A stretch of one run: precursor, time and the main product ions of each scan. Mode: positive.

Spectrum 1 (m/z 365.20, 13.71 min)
Dominant, over 50%: m/z 347.093
Major, 15 to 50%: m/z 329.109
Minor, 4 to 15%: m/z 348.112	321.188	320.126	319.215	305.149	301.225
Trace, up to 4%: m/z 346.249	337.075	303.317	285.049	283.117	273.165

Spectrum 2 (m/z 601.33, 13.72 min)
Dominant, over 50%: m/z 584.055	583.066
Major, 15 to 50%: m/z 566.158	565.241
Minor, 4 to 15%: m/z 557.249	555.242	539.298	401.242
Trace, up to 4%: m/z 558.595	556.198	540.666	536.967	527.067	519.311	513.689	390.206	389.198	350.121

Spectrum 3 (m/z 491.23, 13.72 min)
Dominant, over 50%: m/z 473.084
Major, 15 to 50%: m/z 455.220	445.008
Minor, 4 to 15%: m/z 482.017	474.129	463.139	461.032	446.991	446.003	437.274	411.191	409.078	364.233
Trace, up to 4%: m/z 456.378	416.287	291.225

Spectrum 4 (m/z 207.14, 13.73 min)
Dominant, over 50%: m/z 189.099
Major, 15 to 50%: m/z 171.035	122.970
Minor, 4 to 15%: m/z 179.213	165.044	161.088	150.846	149.052	147.137	121.063	82.958
Trace, up to 4%: m/z 107.019	94.951

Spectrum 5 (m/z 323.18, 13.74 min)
Dominant, over 50%: m/z 305.076
Major, 15 to 50%: m/z 277.049	235.071
Minor, 4 to 15%: m/z 295.163	287.286	279.131	278.136	263.094	259.253
Trace, up to 4%: m/z 323.177	305.985	291.118	269.240	249.099	217.079	207.147

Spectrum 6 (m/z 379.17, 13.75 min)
Dominant, over 50%: m/z 361.011
Major, 15 to 50%: m/z 343.134	333.060
Minor, 4 to 15%: m/z 362.111	360.250	347.064	335.053	319.078	317.172	315.135
Trace, up to 4%: m/z 351.328	342.315	334.113	325.126	297.239

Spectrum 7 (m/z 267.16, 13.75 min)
Dominant, over 50%: m/z 249.028
Major, 15 to 50%: m/z 220.994
Minor, 4 to 15%: m/z 239.004	231.097	225.188	223.017	209.182	207.184
Trace, up to 4%: m/z 250.117	235.048	211.093

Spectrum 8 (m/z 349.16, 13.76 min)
Dominant, over 50%: m/z 331.102
Major, 15 to 50%: m/z 313.104
Minor, 4 to 15%: m/z 332.107	330.253	305.195	303.111	289.174	287.128	285.139	271.158
Trace, up to 4%: m/z 304.074

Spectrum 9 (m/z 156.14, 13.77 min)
Dominant, over 50%: m/z 137.918	113.921
Major, 15 to 50%: m/z 128.060	109.950	99.885
Minor, 4 to 15%: m/z 141.016	139.037	109.016	95.994	85.904
Trace, up to 4%: m/z 114.879

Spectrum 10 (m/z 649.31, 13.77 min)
Dominant, over 50%: m/z 631.109	521.284
Major, 15 to 50%: m/z 632.169	613.122	605.215	503.353	473.243	345.081
Minor, 4 to 15%: m/z 639.667	630.554	621.212	613.944	606.128	604.230	603.134	601.437	599.250	561.339	522.381	517.470	487.162	483.330	455.215	389.176	327.196	301.243	242.994
Trace, up to 4%: m/z 596.389	595.036	586.249	555.316	542.173	430.956	415.297	347.159	346.133

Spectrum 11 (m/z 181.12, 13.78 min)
Dominant, over 50%: m/z 163.104
Minor, 4 to 15%: m/z 163.976	152.976	144.984	139.823	139.014	136.963	135.084	125.021	123.043	121.014
Trace, up to 4%: m/z 135.940	104.878

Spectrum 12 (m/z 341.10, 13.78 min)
Dominant, over 50%: m/z 323.070	260.960
Major, 15 to 50%: m/z 305.050	295.098	281.021	277.017	243.036
Minor, 4 to 15%: m/z 322.015	313.071	297.077	279.035	263.000	253.051	249.003	239.070	217.090
Trace, up to 4%: m/z 324.096	295.970	269.169	258.964

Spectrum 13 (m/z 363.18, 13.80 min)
Dominant, over 50%: m/z 345.021
Major, 15 to 50%: m/z 327.127	317.075
Minor, 4 to 15%: m/z 346.046	344.125	334.985	319.006	318.023	303.105	301.237	299.118	235.128	230.208
Trace, up to 4%: m/z 363.179	309.262

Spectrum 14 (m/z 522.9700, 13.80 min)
Dominant, over 50%: m/z 505.108	504.146
Major, 15 to 50%: m/z 487.166	477.157
Minor, 4 to 15%: m/z 513.568	506.119	495.008	490.301	486.177	479.265	478.103	462.117	460.287	443.073	376.944
Trace, up to 4%: m/z 458.945	446.825	441.214	394.434	393.041

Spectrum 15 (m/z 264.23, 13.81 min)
Dominant, over 50%: m/z 246.979	245.997	219.153
Minor, 4 to 15%: m/z 236.121	232.044	228.136	221.956	220.081	218.017	204.037
Trace, up to 4%: m/z 206.044	202.117	190.095

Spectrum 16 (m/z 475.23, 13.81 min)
Dominant, over 50%: m/z 457.118
Major, 15 to 50%: m/z 456.272	439.072
Minor, 4 to 15%: m/z 458.070	447.207	431.155	430.082	429.060	414.951	413.173	411.127	393.169
Trace, up to 4%: m/z 421.003	395.172

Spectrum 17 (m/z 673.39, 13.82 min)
Dominant, over 50%: m/z 655.364
Major, 15 to 50%: m/z 656.260	654.736	637.136	629.032	627.096	610.266	609.175	305.092
Minor, 4 to 15%: m/z 650.460	645.615	642.957	641.564	638.007	636.349	630.085	629.546	628.073	623.179	619.409	615.787	612.239	611.366	609.701	601.617	591.140	585.141	564.946	557.809	521.116	493.145	477.339	395.357	385.180	349.200	323.119

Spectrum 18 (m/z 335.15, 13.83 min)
Dominant, over 50%: m/z 317.022
Major, 15 to 50%: m/z 299.108	289.056
Minor, 4 to 15%: m/z 318.281	316.118	307.001	275.088	271.089
Trace, up to 4%: m/z 291.014	290.147	273.201

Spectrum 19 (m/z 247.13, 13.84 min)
Dominant, over 50%: m/z 229.011	189.029
Minor, 4 to 15%: m/z 219.045	205.023	201.108	190.998	186.985	177.011

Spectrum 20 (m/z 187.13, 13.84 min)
Dominant, over 50%: m/z 168.946	159.049
Major, 15 to 50%: m/z 145.044
Minor, 4 to 15%: m/z 172.023	169.837	154.931	145.850	144.111	142.992	141.042	137.025	128.118	115.026
Trace, up to 4%: m/z 151.107	131.016	109.138	105.088	88.036

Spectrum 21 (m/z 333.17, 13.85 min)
Dominant, over 50%: m/z 315.087
Major, 15 to 50%: m/z 287.077
Minor, 4 to 15%: m/z 315.888	305.094	297.210	289.051	273.122	271.137	269.052
Trace, up to 4%: m/z 290.927

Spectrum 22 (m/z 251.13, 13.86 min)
Dominant, over 50%: m/z 232.997
Minor, 4 to 15%: m/z 234.067	232.052	223.095	215.139	209.057	207.142	205.017	193.070	190.991	187.063
Trace, up to 4%: m/z 177.026	163.125

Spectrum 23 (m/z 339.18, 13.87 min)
Dominant, over 50%: m/z 321.115
Minor, 4 to 15%: m/z 322.132	311.082	303.208	294.143	293.121	279.000
Trace, up to 4%: m/z 320.206	309.159	304.156	295.132	261.145

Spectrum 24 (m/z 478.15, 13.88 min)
Dominant, over 50%: m/z 460.063
Major, 15 to 50%: m/z 459.127	442.073
Minor, 4 to 15%: m/z 461.016	443.183	441.132	433.110	432.138
Trace, up to 4%: m/z 415.254

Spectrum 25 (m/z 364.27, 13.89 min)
Dominant, over 50%: m/z 230.110
Major, 15 to 50%: m/z 346.158	231.107
Minor, 4 to 15%: m/z 347.095	156.025

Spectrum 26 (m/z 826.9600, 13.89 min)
Dominant, over 50%: m/z 809.122
Major, 15 to 50%: m/z 808.157	790.383	789.856
Minor, 4 to 15%: m/z 797.275	791.046	783.129	782.193	773.077	765.139	764.325	755.032	746.697	744.693	739.368	728.981	635.481	623.281	513.203	498.239	441.452	378.322
Trace, up to 4%: m/z 775.311	754.246	736.225	727.263	720.577	714.103	506.240	491.386	481.487	436.211	416.130

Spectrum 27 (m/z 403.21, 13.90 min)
Dominant, over 50%: m/z 385.118
Major, 15 to 50%: m/z 357.129
Minor, 4 to 15%: m/z 386.163	384.262	375.181	367.127	359.208	344.140	343.037	341.107	339.061	331.266	270.138
Trace, up to 4%: m/z 371.168	358.170	329.138

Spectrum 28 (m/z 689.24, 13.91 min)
Dominant, over 50%: m/z 671.252	670.365
Major, 15 to 50%: m/z 653.296
Minor, 4 to 15%: m/z 677.584	672.282	666.849	661.221	654.210	652.359	645.193	644.507	643.989	643.064	626.329	610.184	543.275	521.333	449.281	367.110	349.309	348.808
Trace, up to 4%: m/z 629.315	625.506	607.292	565.373	561.637	513.141	486.561	476.889	305.366

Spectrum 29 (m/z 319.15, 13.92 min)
Dominant, over 50%: m/z 301.121
Major, 15 to 50%: m/z 283.110
Minor, 4 to 15%: m/z 291.152	277.060	275.168	273.084	259.107	257.149	255.224

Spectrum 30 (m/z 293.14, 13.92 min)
Dominant, over 50%: m/z 275.075
Major, 15 to 50%: m/z 257.213
Minor, 4 to 15%: m/z 274.295	265.108	251.148	248.121	247.036	236.999	233.099	231.165	219.116
Trace, up to 4%: m/z 278.183	249.269	229.014

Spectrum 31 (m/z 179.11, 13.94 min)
Dominant, over 50%: m/z 160.942	136.965
Major, 15 to 50%: m/z 133.039
Minor, 4 to 15%: m/z 151.073	120.855	118.987	94.953	93.041
Trace, up to 4%: m/z 137.936	123.001	109.089

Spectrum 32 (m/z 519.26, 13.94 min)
Dominant, over 50%: m/z 501.129
Major, 15 to 50%: m/z 502.123	483.139
Minor, 4 to 15%: m/z 484.251	475.233	473.153	465.177	457.155	455.104	417.100
Trace, up to 4%: m/z 510.374	500.283	459.188	456.171

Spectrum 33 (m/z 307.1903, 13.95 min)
Dominant, over 50%: m/z 289.086
Major, 15 to 50%: m/z 261.045
Minor, 4 to 15%: m/z 290.023	288.237	279.052	271.080	263.145	247.096	245.174	243.182
Trace, up to 4%: m/z 265.164	262.147	233.051	231.103	229.105	218.978

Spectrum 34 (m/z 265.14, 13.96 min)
Dominant, over 50%: m/z 247.055
Major, 15 to 50%: m/z 219.096
Minor, 4 to 15%: m/z 237.026	229.085	223.078	221.163	209.012	205.084	187.097	181.105
Trace, up to 4%: m/z 201.162	195.154	191.082

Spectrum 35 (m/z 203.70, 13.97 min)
Dominant, over 50%: m/z 185.949	185.010	125.989
Major, 15 to 50%: m/z 176.023	175.017	168.087	161.962	161.075
Minor, 4 to 15%: m/z 188.006	187.164	162.926	159.987	159.129	158.146	156.998	149.179	147.027	144.985	143.037	131.122
Trace, up to 4%: m/z 173.993	173.008

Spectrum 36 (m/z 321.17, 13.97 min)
Dominant, over 50%: m/z 303.100
Major, 15 to 50%: m/z 285.115	275.030
Minor, 4 to 15%: m/z 304.205	293.165	261.025	257.120
Trace, up to 4%: m/z 277.197	276.134	265.033	249.072

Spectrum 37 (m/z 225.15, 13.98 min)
Dominant, over 50%: m/z 207.158
Major, 15 to 50%: m/z 179.087
Minor, 4 to 15%: m/z 210.198	208.022	197.069	193.092	189.100	183.180	165.041	151.038	137.032	123.046
Trace, up to 4%: m/z 195.160	169.023	161.184	149.170	134.974

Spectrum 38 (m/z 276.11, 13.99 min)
Dominant, over 50%: m/z 258.058
Major, 15 to 50%: m/z 248.217	230.078
Minor, 4 to 15%: m/z 259.100	257.248	249.211	234.138	231.110	220.143	219.126	216.067	204.237	176.015
Trace, up to 4%: m/z 261.101	233.069	202.168	189.977

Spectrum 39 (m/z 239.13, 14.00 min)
Dominant, over 50%: m/z 220.989
Minor, 4 to 15%: m/z 211.056	202.981	196.984	192.978	180.903	178.979	152.977	137.041
Trace, up to 4%: m/z 177.000

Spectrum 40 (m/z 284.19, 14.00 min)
Dominant, over 50%: m/z 239.044
Major, 15 to 50%: m/z 267.000	266.077
Minor, 4 to 15%: m/z 256.177	248.165	240.021	238.125	224.154	210.091
Trace, up to 4%: m/z 249.099	228.053

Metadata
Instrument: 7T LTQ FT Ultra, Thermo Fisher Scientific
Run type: pooled QC
Method: reverse phase LC, positive ESI, FT-ICR
Study: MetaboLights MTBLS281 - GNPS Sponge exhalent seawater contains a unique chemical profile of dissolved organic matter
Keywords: Coral reef sea water
Accession: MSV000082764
